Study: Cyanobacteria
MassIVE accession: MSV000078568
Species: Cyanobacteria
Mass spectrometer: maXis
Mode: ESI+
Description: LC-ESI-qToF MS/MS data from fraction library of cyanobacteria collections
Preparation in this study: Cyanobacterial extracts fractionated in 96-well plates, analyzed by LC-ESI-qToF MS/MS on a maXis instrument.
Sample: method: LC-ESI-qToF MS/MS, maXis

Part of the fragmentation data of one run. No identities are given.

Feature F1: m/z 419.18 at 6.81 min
(419.28,100%)
(419.18,19%)
(370.88,6%)
(366.62,5%)
(360.93,5%)
(357.20,5%)
(350.89,8%)
(342.16,7%)
(329.84,5%)
(294.13,5%)

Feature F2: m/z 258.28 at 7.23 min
(258.28,100%)
(258.15,13%)
(256.27,12%)
(255.96,8%)
(236.94,8%)
(231.08,9%)
(230.93,8%)
(217.16,8%)
(214.91,8%)
(189.16,9%)

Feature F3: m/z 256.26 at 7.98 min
(256.26,100%)
(256.12,4%)
(233.06,4%)
(223.18,5%)
(221.15,4%)
(213.92,7%)
(195.91,4%)
(178.99,7%)
(143.96,4%)
(61.04,5%)

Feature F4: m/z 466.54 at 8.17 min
(466.78,9%)
(466.54,100%)
(387.20,8%)
(381.33,9%)
(355.19,8%)
(354.10,9%)
(353.27,14%)
(331.14,8%)
(281.05,8%)
(225.05,9%)

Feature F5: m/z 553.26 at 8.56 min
(553.25,100%)
(553.05,9%)
(452.86,9%)
(441.35,9%)
(438.13,9%)
(418.88,9%)
(350.91,9%)
(318.91,11%)
(288.92,8%)
(162.02,9%)

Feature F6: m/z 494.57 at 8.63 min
(494.57,100%)
(492.78,8%)
(492.56,7%)
(492.34,9%)
(421.28,7%)
(387.00,7%)
(385.19,7%)
(288.92,15%)
(242.28,21%)
(226.95,20%)

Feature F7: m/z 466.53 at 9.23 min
(466.54,100%)
(466.37,3%)
(466.31,3%)
(466.15,4%)
(389.85,3%)
(332.86,4%)
(226.95,3%)
(135.05,4%)
(135.01,3%)
(116.08,3%)

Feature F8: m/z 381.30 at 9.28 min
(381.38,6%)
(381.30,100%)
(381.17,5%)
(365.34,4%)
(331.24,5%)
(313.20,6%)
(198.95,6%)
(110.11,5%)
(109.10,11%)
(79.74,6%)

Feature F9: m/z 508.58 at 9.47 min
(508.58,100%)
(508.39,8%)
(508.28,8%)
(506.81,8%)
(460.80,8%)
(306.89,8%)
(304.90,8%)
(242.99,8%)
(235.14,8%)
(226.94,9%)

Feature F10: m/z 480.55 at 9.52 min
(480.55,100%)
(480.27,16%)
(477.65,9%)
(424.16,10%)
(350.90,9%)
(256.30,10%)
(242.29,11%)
(181.02,11%)
(177.11,10%)
(166.08,11%)

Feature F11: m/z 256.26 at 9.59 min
(256.26,100%)
(203.20,7%)
(155.70,8%)
(151.11,6%)
(141.92,6%)
(139.99,6%)
(125.10,6%)
(113.11,6%)
(74.56,6%)
(72.34,7%)

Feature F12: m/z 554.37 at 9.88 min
(554.37,100%)
(551.62,11%)
(551.34,9%)
(543.88,9%)
(417.26,10%)
(336.93,8%)
(287.18,11%)
(226.95,11%)
(158.96,9%)
(133.09,9%)

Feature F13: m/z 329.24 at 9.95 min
(329.24,100%)
(329.20,8%)
(313.91,8%)
(286.28,22%)
(285.28,10%)
(284.80,8%)
(284.25,8%)
(281.89,11%)
(202.87,9%)
(153.09,8%)

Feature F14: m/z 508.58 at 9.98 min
(508.58,100%)
(474.81,6%)
(439.15,8%)
(372.89,5%)
(352.48,5%)
(270.31,5%)
(257.30,5%)
(256.30,6%)
(184.90,6%)
(133.08,5%)

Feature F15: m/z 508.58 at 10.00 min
(508.58,100%)
(506.57,3%)
(502.50,5%)
(464.83,4%)
(445.33,4%)
(268.30,3%)
(254.14,4%)
(226.95,5%)
(207.15,3%)
(158.96,6%)

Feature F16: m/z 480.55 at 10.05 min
(480.55,100%)
(477.43,7%)
(414.34,7%)
(368.97,9%)
(357.21,7%)
(321.30,7%)
(254.29,7%)
(226.96,9%)
(175.95,9%)

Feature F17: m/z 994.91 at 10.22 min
(994.91,7%)
(993.04,3%)
(944.74,4%)
(524.60,12%)
(523.60,28%)
(522.60,100%)

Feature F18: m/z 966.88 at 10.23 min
(966.88,6%)
(890.23,5%)
(522.59,6%)
(496.57,13%)
(496.30,15%)
(495.57,41%)
(495.30,30%)
(494.57,100%)
(413.27,9%)
(226.95,13%)

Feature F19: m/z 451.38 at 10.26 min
(451.38,100%)
(451.29,7%)
(448.44,9%)
(427.26,11%)
(413.27,16%)
(408.46,7%)
(352.81,7%)
(339.26,7%)
(182.89,8%)
(158.97,9%)

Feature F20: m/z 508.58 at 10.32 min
(508.58,100%)
(508.30,4%)
(506.56,3%)
(505.31,3%)
(374.88,4%)
(337.79,3%)
(287.97,3%)
(270.31,3%)
(256.30,6%)
(200.94,3%)

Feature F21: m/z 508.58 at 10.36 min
(508.58,100%)
(508.33,3%)
(492.56,2%)
(476.82,2%)
(449.80,2%)
(437.84,2%)
(320.18,2%)
(306.89,3%)
(270.32,3%)
(226.95,2%)

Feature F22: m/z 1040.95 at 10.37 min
(960.26,8%)
(906.83,12%)
(527.45,9%)
(522.58,9%)
(508.59,9%)
(498.92,13%)
(495.56,29%)
(494.56,100%)
(430.91,13%)
(226.95,29%)

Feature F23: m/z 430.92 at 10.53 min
(429.32,7%)
(428.31,8%)
(390.19,5%)
(361.17,6%)
(320.86,7%)
(227.95,14%)
(226.95,100%)
(197.88,7%)
(188.61,5%)
(158.96,16%)

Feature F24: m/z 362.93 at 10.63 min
(363.27,9%)
(363.23,6%)
(360.31,9%)
(263.75,7%)
(250.88,12%)
(227.96,7%)
(226.95,100%)
(159.97,5%)
(158.96,67%)
(90.98,6%)

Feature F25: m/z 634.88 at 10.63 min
(631.47,18%)
(620.66,11%)
(569.37,35%)
(430.91,43%)
(362.93,33%)
(294.94,23%)
(252.88,11%)
(226.95,100%)
(159.00,13%)
(158.96,31%)

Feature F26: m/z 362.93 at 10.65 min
(363.24,21%)
(363.19,8%)
(361.16,9%)
(321.30,8%)
(303.83,8%)
(270.89,9%)
(263.13,9%)
(226.95,100%)
(165.92,8%)
(158.96,90%)

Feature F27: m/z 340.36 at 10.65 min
(340.36,100%)
(338.34,11%)
(301.22,4%)
(301.16,6%)
(295.38,5%)
(226.95,5%)
(211.05,5%)

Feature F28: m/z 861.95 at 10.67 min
(692.83,10%)
(592.82,20%)
(524.60,22%)
(523.60,70%)
(522.60,100%)
(521.58,11%)
(441.30,14%)
(430.92,19%)
(226.95,31%)
(158.96,11%)

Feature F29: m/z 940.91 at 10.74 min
(702.86,8%)
(641.79,8%)
(524.60,17%)
(523.60,29%)
(522.60,100%)
(430.90,10%)
(320.86,7%)
(294.94,10%)
(226.95,25%)
(158.96,7%)

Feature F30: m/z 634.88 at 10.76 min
(569.39,24%)
(566.88,11%)
(498.90,18%)
(493.04,10%)
(430.91,56%)
(401.94,11%)
(362.93,41%)
(270.09,11%)
(226.95,100%)
(158.96,37%)

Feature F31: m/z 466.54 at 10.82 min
(466.83,4%)
(466.63,4%)
(466.60,5%)
(466.53,100%)
(464.48,5%)
(443.34,4%)
(329.25,4%)
(227.96,4%)
(226.95,11%)
(158.96,6%)

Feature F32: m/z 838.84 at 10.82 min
(703.86,10%)
(702.87,23%)
(634.89,13%)
(566.89,32%)
(430.92,27%)
(362.93,24%)
(294.94,14%)
(226.95,100%)
(158.96,16%)
(157.80,9%)

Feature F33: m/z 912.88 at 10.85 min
(910.67,6%)
(827.29,5%)
(738.72,5%)
(615.83,5%)
(496.57,12%)
(495.56,26%)
(494.56,100%)
(430.92,9%)
(277.84,5%)
(226.95,7%)

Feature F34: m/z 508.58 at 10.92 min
(508.58,100%)
(506.57,3%)
(460.32,2%)
(453.79,2%)
(443.32,2%)
(442.30,6%)
(441.30,11%)
(284.30,3%)
(256.30,2%)
(226.95,2%)

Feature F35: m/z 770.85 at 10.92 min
(667.53,10%)
(635.87,11%)
(634.88,13%)
(566.89,21%)
(498.90,35%)
(430.91,33%)
(366.90,11%)
(362.93,16%)
(226.95,100%)
(158.96,30%)

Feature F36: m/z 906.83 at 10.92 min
(702.87,12%)
(634.89,23%)
(566.89,19%)
(554.83,10%)
(494.57,23%)
(431.92,10%)
(430.91,17%)
(362.93,21%)
(226.95,100%)
(158.96,30%)

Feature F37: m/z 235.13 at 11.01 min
(235.20,7%)
(235.13,100%)
(220.89,7%)
(215.88,8%)
(191.24,11%)
(189.89,7%)
(186.88,8%)
(151.86,9%)
(137.09,8%)
(122.06,12%)

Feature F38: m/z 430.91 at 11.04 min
(429.31,5%)
(411.47,3%)
(389.26,3%)
(362.91,5%)
(264.97,3%)
(227.95,11%)
(226.95,100%)
(158.96,11%)

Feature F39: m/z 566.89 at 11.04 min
(566.88,20%)
(566.65,12%)
(430.91,36%)
(372.82,11%)
(362.93,100%)
(328.37,11%)
(294.94,31%)
(228.95,16%)
(226.95,78%)
(158.96,41%)

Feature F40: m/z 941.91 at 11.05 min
(566.89,7%)
(524.60,12%)
(523.60,37%)
(522.59,100%)
(430.91,7%)
(362.92,10%)
(294.93,7%)
(226.99,8%)
(226.95,27%)
(158.96,8%)

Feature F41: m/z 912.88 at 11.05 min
(673.45,9%)
(522.64,9%)
(498.91,13%)
(496.56,11%)
(495.57,57%)
(494.56,100%)
(441.30,9%)
(250.13,11%)
(226.95,39%)
(158.97,8%)

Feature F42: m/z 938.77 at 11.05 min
(934.88,7%)
(686.76,9%)
(634.87,14%)
(603.54,7%)
(524.60,8%)
(523.60,52%)
(522.60,100%)
(521.39,8%)
(269.97,9%)
(226.95,42%)

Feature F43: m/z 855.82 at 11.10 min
(855.84,5%)
(809.75,4%)
(442.30,19%)
(441.30,100%)
(439.51,9%)
(438.50,16%)
(430.92,6%)
(362.92,10%)
(226.95,18%)
(158.96,7%)

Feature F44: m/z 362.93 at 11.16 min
(363.24,14%)
(361.23,10%)
(360.32,7%)
(316.12,4%)
(315.17,5%)
(226.95,100%)
(159.97,4%)
(158.96,52%)
(91.98,5%)
(90.98,5%)

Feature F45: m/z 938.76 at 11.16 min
(634.88,16%)
(524.68,10%)
(524.61,28%)
(523.60,37%)
(522.60,100%)
(430.92,24%)
(362.93,22%)
(226.95,59%)
(221.81,9%)
(158.96,13%)

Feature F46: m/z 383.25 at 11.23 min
(383.36,11%)
(383.32,20%)
(344.26,46%)
(343.26,14%)
(342.26,100%)
(319.23,10%)
(315.25,31%)
(231.15,12%)
(147.01,14%)
(135.02,13%)

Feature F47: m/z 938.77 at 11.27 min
(770.85,18%)
(702.86,17%)
(634.90,11%)
(523.60,45%)
(522.59,100%)
(498.91,14%)
(430.91,16%)
(362.92,30%)
(226.95,42%)
(158.97,15%)

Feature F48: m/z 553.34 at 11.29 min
(550.62,8%)
(538.30,5%)
(499.29,4%)
(498.28,36%)
(497.28,100%)
(443.22,3%)
(441.21,10%)
(255.29,5%)
(158.15,3%)
(131.08,3%)

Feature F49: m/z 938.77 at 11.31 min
(770.85,28%)
(702.86,23%)
(566.89,19%)
(556.83,13%)
(523.61,35%)
(522.60,100%)
(498.92,12%)
(362.93,23%)
(226.95,42%)
(158.97,12%)

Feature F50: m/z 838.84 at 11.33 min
(770.85,14%)
(702.86,23%)
(634.87,13%)
(569.38,9%)
(566.90,31%)
(498.90,12%)
(430.91,28%)
(362.92,29%)
(226.95,100%)
(158.96,16%)

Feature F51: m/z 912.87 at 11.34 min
(912.57,12%)
(909.54,13%)
(522.60,14%)
(495.57,33%)
(494.57,100%)
(430.92,18%)
(390.27,12%)
(251.11,11%)
(226.95,30%)
(158.97,15%)

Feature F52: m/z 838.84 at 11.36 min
(705.70,10%)
(702.86,39%)
(635.86,12%)
(634.87,15%)
(566.89,45%)
(498.90,13%)
(430.91,21%)
(362.93,22%)
(226.95,100%)
(158.96,20%)

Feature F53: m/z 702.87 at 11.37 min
(634.88,6%)
(566.89,19%)
(498.90,25%)
(431.91,17%)
(430.91,100%)
(364.93,6%)
(362.93,20%)
(294.94,11%)
(226.95,57%)
(158.96,14%)

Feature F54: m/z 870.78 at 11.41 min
(634.87,14%)
(573.17,10%)
(566.88,31%)
(521.21,11%)
(430.92,25%)
(362.92,15%)
(294.94,11%)
(228.96,12%)
(226.95,100%)
(158.96,35%)

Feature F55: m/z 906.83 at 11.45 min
(903.55,11%)
(770.84,22%)
(702.86,13%)
(634.87,19%)
(575.27,10%)
(498.90,9%)
(494.56,14%)
(362.93,16%)
(294.93,12%)
(226.95,100%)

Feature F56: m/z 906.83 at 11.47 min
(904.55,20%)
(903.57,20%)
(770.85,24%)
(634.87,19%)
(566.88,16%)
(498.89,28%)
(430.91,41%)
(362.93,25%)
(294.94,19%)
(226.95,100%)

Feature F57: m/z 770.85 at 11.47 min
(634.87,24%)
(627.38,9%)
(599.46,8%)
(566.88,25%)
(498.90,29%)
(485.32,8%)
(430.91,42%)
(363.93,11%)
(226.95,100%)
(158.96,23%)

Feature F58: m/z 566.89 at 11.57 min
(566.61,15%)
(430.91,37%)
(363.93,14%)
(362.93,71%)
(303.84,12%)
(294.94,16%)
(283.32,9%)
(226.95,100%)
(164.06,9%)
(158.96,44%)

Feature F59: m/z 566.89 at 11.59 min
(566.69,10%)
(566.64,10%)
(563.42,10%)
(430.96,30%)
(363.96,17%)
(362.97,85%)
(294.97,22%)
(226.98,100%)
(158.98,37%)
(90.99,8%)

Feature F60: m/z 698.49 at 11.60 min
(698.57,46%)
(696.73,21%)
(634.95,20%)
(566.96,27%)
(498.96,16%)
(430.96,48%)
(430.36,14%)
(362.97,25%)
(226.98,100%)
(158.98,32%)

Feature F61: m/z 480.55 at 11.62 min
(480.60,100%)
(478.56,7%)
(465.59,5%)
(441.35,17%)
(413.32,5%)
(349.30,5%)
(279.32,5%)
(244.26,4%)
(226.98,7%)
(214.53,4%)

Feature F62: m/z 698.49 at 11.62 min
(698.57,46%)
(696.73,9%)
(634.94,13%)
(566.96,18%)
(498.96,48%)
(430.96,49%)
(362.97,18%)
(329.29,9%)
(226.98,100%)
(158.98,25%)

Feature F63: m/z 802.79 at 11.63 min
(724.82,13%)
(566.95,14%)
(498.96,34%)
(431.95,12%)
(430.96,24%)
(363.00,17%)
(362.97,28%)
(226.98,100%)
(158.98,50%)
(119.99,14%)

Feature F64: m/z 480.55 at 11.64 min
(480.68,6%)
(480.55,100%)
(480.27,8%)
(478.50,7%)
(442.30,6%)
(441.30,23%)
(411.16,8%)
(254.28,7%)
(242.29,6%)
(158.96,6%)

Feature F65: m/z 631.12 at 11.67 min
(631.43,14%)
(631.12,39%)
(498.91,33%)
(431.91,13%)
(430.91,31%)
(362.92,65%)
(282.32,11%)
(264.12,11%)
(226.95,100%)
(158.96,33%)

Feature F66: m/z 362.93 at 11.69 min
(363.25,9%)
(363.21,8%)
(361.23,8%)
(361.14,6%)
(253.10,6%)
(227.95,8%)
(227.36,5%)
(226.95,100%)
(159.97,9%)
(158.96,77%)

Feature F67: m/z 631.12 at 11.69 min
(631.11,24%)
(566.89,12%)
(498.89,16%)
(431.92,10%)
(430.91,37%)
(362.93,65%)
(296.95,11%)
(226.95,100%)
(208.13,11%)
(158.96,35%)

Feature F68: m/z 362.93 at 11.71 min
(362.69,5%)
(361.34,6%)
(361.27,7%)
(361.15,5%)
(341.35,5%)
(229.09,6%)
(227.96,9%)
(226.95,100%)
(209.04,6%)
(158.96,87%)

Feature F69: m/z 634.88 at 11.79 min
(569.39,10%)
(566.89,15%)
(498.90,23%)
(431.92,17%)
(430.91,56%)
(363.93,12%)
(362.93,58%)
(294.93,16%)
(226.95,100%)
(158.96,43%)

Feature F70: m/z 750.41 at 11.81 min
(750.40,8%)
(747.85,8%)
(746.84,5%)
(713.38,4%)
(712.38,11%)
(711.38,44%)
(710.38,46%)
(709.38,100%)
(695.35,4%)
(226.95,6%)

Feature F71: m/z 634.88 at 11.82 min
(499.90,13%)
(498.90,27%)
(431.91,12%)
(430.91,50%)
(363.93,12%)
(362.93,63%)
(294.93,12%)
(226.95,100%)
(159.97,13%)
(158.96,45%)

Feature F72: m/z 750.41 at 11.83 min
(750.40,5%)
(713.39,6%)
(712.38,27%)
(711.38,61%)
(710.38,59%)
(709.38,100%)
(695.34,6%)
(694.35,4%)
(653.32,6%)
(226.95,6%)

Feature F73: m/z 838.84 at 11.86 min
(770.86,10%)
(703.87,15%)
(702.86,29%)
(636.88,9%)
(634.88,12%)
(566.89,33%)
(430.91,42%)
(362.92,38%)
(226.95,100%)
(158.96,16%)

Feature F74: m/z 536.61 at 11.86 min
(536.69,10%)
(536.61,100%)
(534.56,13%)
(441.30,11%)
(430.98,11%)
(284.33,10%)
(282.31,11%)
(270.31,9%)
(254.28,14%)
(167.01,10%)

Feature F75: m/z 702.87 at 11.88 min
(566.88,17%)
(498.90,26%)
(431.92,16%)
(430.91,84%)
(401.22,11%)
(362.93,30%)
(345.16,22%)
(294.94,11%)
(226.95,100%)
(158.96,41%)

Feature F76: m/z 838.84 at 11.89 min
(779.79,7%)
(770.85,14%)
(702.86,32%)
(634.87,11%)
(566.89,36%)
(498.90,15%)
(430.91,22%)
(362.93,17%)
(294.94,7%)
(226.95,100%)

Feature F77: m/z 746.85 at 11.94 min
(711.38,11%)
(710.38,34%)
(709.38,100%)
(693.35,5%)

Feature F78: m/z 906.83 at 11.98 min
(903.57,13%)
(770.85,46%)
(703.87,13%)
(702.85,17%)
(634.87,35%)
(430.91,18%)
(362.92,37%)
(226.99,19%)
(226.95,100%)
(158.96,22%)

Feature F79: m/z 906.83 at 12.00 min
(903.58,10%)
(770.86,19%)
(702.86,19%)
(634.87,13%)
(566.89,11%)
(498.91,15%)
(430.92,11%)
(362.92,12%)
(226.95,100%)
(158.96,19%)

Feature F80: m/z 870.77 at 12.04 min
(832.37,15%)
(830.36,16%)
(634.95,16%)
(566.95,32%)
(498.96,18%)
(430.96,33%)
(362.96,30%)
(294.97,27%)
(226.98,100%)
(158.98,18%)

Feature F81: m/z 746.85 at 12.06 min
(711.45,14%)
(710.46,34%)
(709.45,100%)
(693.42,5%)

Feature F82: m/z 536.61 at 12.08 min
(536.61,100%)
(534.29,9%)
(492.60,15%)
(442.20,10%)
(430.92,11%)
(284.34,9%)
(270.31,12%)
(255.30,13%)
(226.95,13%)
(173.04,9%)

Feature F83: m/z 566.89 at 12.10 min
(566.62,17%)
(498.90,19%)
(430.91,55%)
(363.93,21%)
(362.92,85%)
(295.94,10%)
(294.94,15%)
(282.32,14%)
(226.95,100%)
(158.96,46%)

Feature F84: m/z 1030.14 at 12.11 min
(919.84,13%)
(896.80,13%)
(647.56,15%)
(524.60,25%)
(523.59,32%)
(522.60,100%)
(447.90,13%)
(382.38,13%)
(226.95,76%)
(158.96,16%)

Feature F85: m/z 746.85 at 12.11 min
(746.84,3%)
(711.38,12%)
(710.38,32%)
(709.38,100%)
(693.34,7%)
(226.95,6%)
(200.95,5%)

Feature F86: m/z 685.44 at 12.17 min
(685.55,100%)

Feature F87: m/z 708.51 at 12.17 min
(708.62,100%)
(664.56,56%)
(663.56,57%)
(607.48,33%)
(552.42,29%)
(551.42,59%)
(496.35,25%)
(495.34,65%)
(440.27,24%)
(439.27,28%)

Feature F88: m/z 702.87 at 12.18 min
(702.52,19%)
(663.55,14%)
(634.98,15%)
(566.98,32%)
(498.98,24%)
(495.34,12%)
(430.98,94%)
(362.98,22%)
(226.99,100%)
(158.99,54%)

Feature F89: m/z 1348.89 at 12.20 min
(1348.88,14%)
(688.44,3%)
(687.44,12%)
(686.44,49%)
(685.43,100%)
(226.95,5%)

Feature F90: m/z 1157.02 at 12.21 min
(1157.01,17%)
(906.83,10%)
(770.85,7%)
(498.90,9%)
(496.57,10%)
(495.56,28%)
(494.56,100%)
(430.91,7%)
(362.92,13%)
(226.95,25%)

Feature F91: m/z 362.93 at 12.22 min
(363.28,5%)
(363.18,4%)
(361.31,4%)
(360.36,5%)
(305.25,4%)
(226.98,100%)
(226.94,4%)
(158.98,63%)
(90.99,5%)
(60.17,5%)

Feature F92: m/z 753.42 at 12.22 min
(713.47,6%)
(712.46,13%)
(711.46,33%)
(710.46,26%)
(709.46,30%)
(687.51,15%)
(686.51,47%)
(685.51,100%)
(294.97,6%)
(226.98,8%)

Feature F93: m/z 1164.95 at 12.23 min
(1165.09,8%)
(687.53,23%)
(686.51,37%)
(685.51,100%)
(502.55,7%)
(498.96,14%)
(495.63,6%)
(362.96,7%)
(226.98,33%)
(158.98,10%)

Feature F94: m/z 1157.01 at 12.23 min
(1157.13,20%)
(1055.86,8%)
(685.52,7%)
(498.95,21%)
(496.62,16%)
(495.62,60%)
(494.62,100%)
(491.51,7%)
(294.99,12%)
(226.97,38%)

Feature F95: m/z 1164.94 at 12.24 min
(1165.07,17%)
(727.54,9%)
(687.52,11%)
(686.51,58%)
(685.51,100%)
(509.62,11%)
(508.59,9%)
(498.95,11%)
(362.96,9%)
(226.98,32%)

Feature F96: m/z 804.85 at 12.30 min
(635.02,7%)
(603.03,7%)
(567.01,14%)
(499.01,7%)
(431.00,8%)
(363.00,13%)
(271.06,7%)
(228.00,7%)
(227.00,35%)
(146.15,100%)

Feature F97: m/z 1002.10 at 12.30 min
(703.02,10%)
(524.71,19%)
(523.72,34%)
(522.71,100%)
(494.67,17%)
(431.02,11%)
(388.94,8%)
(295.00,8%)
(227.00,16%)
(159.00,16%)

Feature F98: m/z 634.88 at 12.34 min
(634.57,10%)
(499.01,21%)
(483.66,9%)
(431.01,71%)
(364.00,11%)
(363.01,85%)
(295.00,24%)
(282.37,9%)
(227.00,100%)
(159.00,56%)

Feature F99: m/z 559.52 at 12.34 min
(559.64,100%)
(559.50,13%)
(557.67,11%)
(556.61,6%)
(539.88,6%)
(513.49,10%)
(423.00,6%)
(354.97,7%)
(227.00,17%)
(159.00,7%)

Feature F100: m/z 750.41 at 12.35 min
(748.02,21%)
(747.00,20%)
(712.54,20%)
(711.53,64%)
(710.53,56%)
(709.54,100%)
(685.59,15%)
(431.01,10%)
(363.01,13%)
(227.00,21%)
